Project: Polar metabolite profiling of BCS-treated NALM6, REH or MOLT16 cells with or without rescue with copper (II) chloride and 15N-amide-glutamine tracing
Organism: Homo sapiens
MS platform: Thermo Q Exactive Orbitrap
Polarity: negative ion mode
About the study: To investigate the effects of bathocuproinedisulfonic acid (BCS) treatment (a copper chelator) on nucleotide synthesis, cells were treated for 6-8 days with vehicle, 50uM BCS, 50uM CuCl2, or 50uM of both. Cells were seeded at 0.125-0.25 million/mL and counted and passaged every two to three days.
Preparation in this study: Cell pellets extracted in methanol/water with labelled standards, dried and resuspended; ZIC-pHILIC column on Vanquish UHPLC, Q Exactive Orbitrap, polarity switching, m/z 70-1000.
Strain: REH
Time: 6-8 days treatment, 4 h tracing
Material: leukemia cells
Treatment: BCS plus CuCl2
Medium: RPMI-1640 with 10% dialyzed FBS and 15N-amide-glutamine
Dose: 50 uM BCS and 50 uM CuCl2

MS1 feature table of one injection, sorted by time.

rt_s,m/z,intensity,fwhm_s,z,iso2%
103,106.042,2.7e6,13,-,-
103,109.042,2.4e6,10,-,-
103,107.038,9.2e5,6,-,-
103,132.058,9.0e5,10,-,-
103,148.053,8.7e5,10,-,-
103,122.038,8.0e5,6,-,-
103,136.053,7.5e5,12,-,-
103,82.041,7.1e5,6,-,-
103,121.054,6.9e5,10,-,-
103,134.038,6.2e5,12,-,-
103,163.064,5.7e5,10,-,-
103,125.037,5.0e5,6,-,-
103,145.054,4.9e5,12,-,-
103,150.069,4.7e5,10,-,-
103,95.025,4.6e5,12,-,-
103,179.059,4.2e5,4,-,-
103,110.038,4.0e5,12,-,-
103,118.043,4.0e5,10,-,-
103,131.038,3.9e5,10,-,-
103,171.069,3.5e5,12,-,-
103,152.048,3.3e5,6,-,-
103,162.069,3.3e5,10,-,-
103,175.064,3.1e5,12,-,-
103,166.064,2.9e5,6,-,-
103,177.080,2.9e5,10,-,-
103,159.069,2.9e5,12,-,-
103,189.080,2.9e5,10,-,-
103,140.048,2.8e5,4,-,-
103,157.053,2.8e5,10,-,-
103,746.514,2.7e5,13,-,-
103,120.022,2.7e5,7,-,-
103,149.048,2.7e5,6,-,-
103,138.069,2.6e5,10,-,-
103,139.053,2.6e5,10,-,-
103,161.048,2.5e5,10,-,-
103,164.048,2.3e5,10,-,-
103,105.047,2.2e5,13,-,-
103,147.069,2.2e5,12,-,-
103,144.058,2.1e5,12,-,-
103,127.053,2.1e5,12,-,-
103,178.064,2.1e5,4,-,-
103,135.069,2.0e5,10,-,-
103,133.042,1.9e5,10,-,-
103,202.075,1.8e5,9,-,-
103,186.080,1.8e5,10,-,-
103,149.037,1.7e5,6,-,-
104,655.308,3.4e5,10,-,-
104,312.292,2.6e5,15,1,-
104,434.310,1.8e5,17,-,-
104,265.149,5.0e5,22,-,-
104,854.593,2.0e5,23,1,-
106,281.249,3.9e5,23,-,-
106,325.185,1.5e6,18,1,3
106,311.169,1.3e6,20,1,-
106,339.201,5.5e5,18,1,-
106,868.573,4.7e5,26,1,-
106,870.589,3.6e5,26,-,-
106,750.546,3.2e5,12,-,-
106,764.525,2.9e5,15,-,-
106,844.572,2.6e5,25,1,-
106,284.260,2.3e5,13,-,-
106,723.518,2.0e5,12,-,-
106,822.580,1.8e5,10,-,-
107,256.237,1.3e6,19,1,-
107,767.545,2.6e5,13,1,-
109,792.541,4.6e5,29,1,-
109,847.592,4.1e5,25,1,-
109,842.557,3.8e5,13,-,-
109,742.541,2.2e5,12,-,-
109,819.560,1.7e5,10,-,-
110,426.999,1.9e5,20,-,-
110,332.007,2.1e6,19,-,-
110,349.009,1.7e6,20,1,9
110,347.035,1.5e6,19,1,7
110,374.246,1.2e6,16,1,-
110,276.988,8.5e5,20,1,9
110,275.980,8.4e5,15,-,-
110,308.982,8.1e5,19,-,-
110,447.136,6.1e5,20,1,-
110,224.003,5.6e5,6,-,-
110,297.154,5.5e5,20,-,-
110,259.985,5.3e5,16,-,-
110,227.203,3.9e5,22,-,-
110,168.968,3.2e5,20,-,-
110,828.577,2.7e5,26,1,-
110,152.986,2.3e5,22,-,-
110,241.218,2.1e5,19,-,-
110,179.019,2.0e5,15,-,-
110,422.764,2.0e5,16,-,-
110,94.754,1.9e5,26,-,-
110,337.013,1.8e5,7,-,-
111,698.559,1.9e5,12,1,-
111,423.233,1.9e5,13,-,-
112,265.029,1.3e6,15,1,-
112,294.180,8.7e5,16,-,-
112,408.981,7.6e5,16,1,-
112,391.025,5.8e5,10,1,-
112,212.003,4.7e5,16,-,-
112,485.993,4.7e5,6,1,-
112,279.161,3.9e5,5,1,-
112,455.973,3.6e5,13,-,-
112,298.943,3.6e5,6,-,-
112,410.997,2.7e5,11,-,-
112,135.988,2.3e5,16,-,-
112,305.019,2.3e5,16,-,-
112,105.752,2.2e5,22,-,-
112,394.006,2.0e5,6,-,-
112,341.005,1.8e5,4,-,-
112,422.770,1.7e5,19,-,-
113,309.171,1.3e6,16,1,-
113,290.991,1.8e5,19,-,-
113,438.992,1.8e5,11,-,-
113,363.979,1.7e5,12,-,-
113,135.031,5.1e5,7,-,-
113,248.582,2.7e5,19,-,-
116,454.969,1.8e6,19,-,-
116,307.990,1.2e6,19,-,-
116,548.968,1.1e6,9,-,-
116,248.081,8.4e5,23,-,-
116,422.967,7.5e5,20,1,-
116,335.010,7.3e5,19,1,-
116,422.974,5.9e5,20,-,-
116,260.993,5.4e5,19,-,-
116,352.972,4.8e5,20,1,-
116,420.034,3.3e5,20,-,-
116,423.036,2.9e5,16,-,-
116,410.979,2.1e5,15,-,-
116,257.990,1.9e5,20,-,-
116,152.990,2.2e6,35,-,-
116,549.961,1.8e6,9,1,8
116,364.986,1.4e6,16,1,14
116,257.982,1.3e6,3,1,-
116,107.038,6.7e5,6,-,-
116,395.038,3.6e5,3,-,-
116,157.053,3.0e5,4,-,-
116,228.023,3.0e5,8,-,-
116,269.140,2.9e5,8,-,-
116,409.018,2.6e5,3,-,-
116,189.080,2.3e5,4,-,-
116,131.038,2.2e5,9,-,-
116,229.987,2.2e5,3,-,-
116,226.030,2.1e5,6,-,-
116,506.979,2.1e5,23,-,-
116,107.026,1.9e5,10,-,-
116,154.005,1.9e5,6,-,-
116,161.048,1.7e5,4,-,-
118,122.993,3.0e5,37,-,-
119,482.255,1.9e5,11,-,-
119,820.573,1.3e6,43,1,-
119,171.141,8.3e5,26,-,-
119,456.975,5.8e5,18,-,-
119,806.593,4.9e5,23,1,-
119,349.978,4.3e5,17,-,-
119,794.555,3.3e5,38,1,-
119,350.985,3.0e5,13,-,-
119,763.562,3.0e5,25,1,-
119,750.546,2.9e5,16,-,-
119,887.564,2.9e5,9,-,-
119,185.970,2.8e5,31,-,-
119,812.546,2.3e5,9,-,-
119,819.560,2.2e5,7,-,-
119,249.150,2.1e5,12,-,-
119,869.576,2.1e5,10,-,-
119,871.591,2.0e5,12,-,-
119,458.971,2.0e5,21,1,-
119,185.156,2.0e5,26,-,-
119,746.514,2.0e5,10,-,-
119,226.007,1.8e5,12,-,-
119,112.990,1.7e5,31,-,-
119,269.213,1.7e5,15,-,-
121,846.589,8.0e5,25,-,-
121,180.014,7.5e5,35,-,-
121,96.970,3.8e5,131,-,-
121,788.548,3.4e5,12,-,-
121,393.023,3.3e5,26,-,-
121,767.545,2.6e5,12,1,-
121,205.161,2.0e5,20,-,-
121,742.541,1.9e5,16,1,-
121,744.556,1.9e5,16,-,-
121,778.563,1.8e5,9,-,-
122,241.073,1.8e5,18,-,-
122,157.125,2.2e6,28,1,-
122,257.982,9.6e5,3,-,-
122,121.054,6.1e5,6,-,-
122,425.005,6.1e5,7,-,-
122,145.054,5.0e5,6,-,-
122,157.053,3.7e5,4,-,-
122,818.557,3.7e5,29,-,-
122,175.064,3.0e5,4,-,-
122,159.069,2.4e5,10,-,-
122,872.601,2.0e5,9,-,-
122,503.975,1.9e5,17,-,-
122,822.580,1.8e5,16,-,-
122,843.561,1.7e5,16,-,-
126,333.092,5.5e5,24,1,-
126,242.053,4.8e5,21,-,-
126,228.023,2.0e5,12,-,-
128,143.109,1.1e6,28,-,-
128,316.041,3.8e5,21,-,-
128,212.013,3.2e5,18,-,-
